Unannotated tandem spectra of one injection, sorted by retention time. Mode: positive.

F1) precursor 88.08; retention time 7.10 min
88.0766:100 70.0662:29 56.0506:3 72.0454:2

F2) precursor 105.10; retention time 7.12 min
60.0819:100 58.0662:9 61.0852:5

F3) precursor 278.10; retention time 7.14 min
278.1011:100 149.0241:26 167.0350:2 107.9679:2 194.0613:1 86.0497:1 65.9023:1

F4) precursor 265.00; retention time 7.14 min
241.9885:100 223.9780:46 256.0042:39 241.9637:4

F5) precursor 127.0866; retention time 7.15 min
127.0873:100 109.0769:89 84.0818:24 70.0662:14 86.0609:11

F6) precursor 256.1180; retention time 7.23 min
60.0455:100 256.1190:39 90.0559:13 177.0554:4

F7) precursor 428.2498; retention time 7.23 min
103.0398:100 393.2133:18 133.0867:16 191.0926:15 279.1451:15 147.0654:14 335.2071:13 428.2490:12 89.0608:11 365.2179:10 411.2249:9 235.1189:9 141.0918:9

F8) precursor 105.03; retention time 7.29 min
60.0819:100 58.0661:8 53.0397:4

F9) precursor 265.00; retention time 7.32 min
241.9884:100 223.9772:47 256.0042:33

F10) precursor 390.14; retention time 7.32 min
149.0240:100 197.0816:39 167.0344:30 71.0866:26 179.0708:18 105.0344:16 57.0711:4

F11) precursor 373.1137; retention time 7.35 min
197.0815:100 105.0343:94 179.0713:93 137.9569:7 199.0871:6 136.8225:6 50.9017:4

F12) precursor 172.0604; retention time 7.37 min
172.0611:100 126.0556:88 128.0349:54 154.0505:37 89.0719:18 100.0402:15 82.0297:12 82.0661:12 72.0454:11 98.0609:9 84.0454:9 144.0663:7 100.0766:6 110.0607:4

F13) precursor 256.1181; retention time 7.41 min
60.0455:100 256.1189:35 90.0560:13

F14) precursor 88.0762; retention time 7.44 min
88.0767:100 70.0662:26 72.0818:11 72.0455:3

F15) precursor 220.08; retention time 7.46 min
220.0783:100 205.1597:5 102.0922:2 203.1444:1 110.9669:1 176.9113:1 71.8771:1

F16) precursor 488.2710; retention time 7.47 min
103.0398:100 488.2731:63 89.0607:21 395.2294:20 425.2397:20 133.0863:18 87.0450:15 147.0660:13 191.0919:9 177.1128:9 235.1190:6 131.0708:4 113.0605:4 471.2435:4

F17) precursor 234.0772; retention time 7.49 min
144.9936:100 234.0778:95 112.0741:32 103.0399:9 190.0474:4

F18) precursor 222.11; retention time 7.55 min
222.1134:100 178.1235:29 58.0663:14 119.0501:14 158.0129:4 163.0394:2 134.9973:2 98.9761:2 116.9866:2 149.0236:2 187.0802:1

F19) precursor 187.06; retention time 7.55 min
187.0585:100 88.0225:58 83.0866:7 142.0691:4 104.9929:4

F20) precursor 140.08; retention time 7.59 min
111.0819:100 116.9866:89 98.9762:72 134.9971:69 74.0975:11 56.9659:9 140.0805:8 71.9529:6

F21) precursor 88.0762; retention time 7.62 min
88.0766:100 70.0662:27 72.0818:12 72.0454:4

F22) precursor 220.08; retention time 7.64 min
220.0782:100 205.1599:4 184.0973:1 130.0498:1 185.1027:1 55.9384:1

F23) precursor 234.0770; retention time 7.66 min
234.0775:100 144.9935:88 112.0741:26

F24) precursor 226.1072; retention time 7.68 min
60.0455:100 226.1083:27 90.0559:10 114.9622:5

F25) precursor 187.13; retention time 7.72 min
187.1268:100 88.0225:92 83.0864:13 104.9931:7 130.9391:6

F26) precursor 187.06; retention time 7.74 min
187.0584:100 88.0225:23 83.0865:3 130.9395:2 104.9931:2

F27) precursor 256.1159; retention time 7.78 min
256.1167:100 60.0455:22 128.0690:2 90.0562:1 160.0792:1 161.0087:1

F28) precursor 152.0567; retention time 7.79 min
152.0576:100 59.0741:15 58.0663:8 89.0608:2 78.0532:1 63.0396:1

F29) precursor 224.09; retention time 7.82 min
224.0924:100 161.0602:31 206.0818:22 120.0449:8 138.0553:6 165.0549:6 107.0501:3 164.0711:2 148.0764:2 149.0245:2 162.0623:2 143.8293:2

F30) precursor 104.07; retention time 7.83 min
58.0663:100 60.0819:50 104.0715:21

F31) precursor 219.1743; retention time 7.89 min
219.1753:100 203.1435:2 130.0503:2 184.0978:1 115.8416:1 71.0885:1

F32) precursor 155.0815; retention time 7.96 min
155.0822:100 137.0716:97 95.0613:60 149.9726:18 131.9621:9 138.0749:7

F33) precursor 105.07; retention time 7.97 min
58.0663:100 59.0696:7

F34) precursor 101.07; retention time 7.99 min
59.0615:100 83.0865:37 55.0554:18 74.0976:9 84.0900:7 101.0719:6 60.0456:6 58.0663:4

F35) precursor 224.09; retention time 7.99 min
224.0927:100 161.0604:28 206.0819:24 107.0498:6 120.0452:5 165.0556:3 138.0565:3 107.0425:2 91.9729:2 95.0601:2

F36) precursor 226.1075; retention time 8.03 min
60.0455:100 226.1084:26 90.0559:12 107.0500:5

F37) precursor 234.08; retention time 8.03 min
234.0780:100 144.9937:71 112.0743:22

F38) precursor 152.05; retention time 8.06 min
152.0478:100 59.0741:21 135.0556:19 58.0662:12 134.0600:2 127.9577:2 89.0607:2 124.9719:2

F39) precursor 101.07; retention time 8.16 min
83.0865:100 59.0615:44 55.0554:42 84.0898:15 74.0974:4 56.0588:4

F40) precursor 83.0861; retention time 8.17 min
55.0553:100 83.0864:20 53.0033:8

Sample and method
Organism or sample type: Geodermatophilaceae_bacterium
MS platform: Q Exactive
Preparation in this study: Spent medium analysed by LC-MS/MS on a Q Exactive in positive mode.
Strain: URHB0062
Material: spent medium
Treatment: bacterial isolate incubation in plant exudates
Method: Q Exactive, positive mode, LC-MS/MS
Title: Avena isolates exudates uptake
Tags: Avena, isolates, exudates, uptake
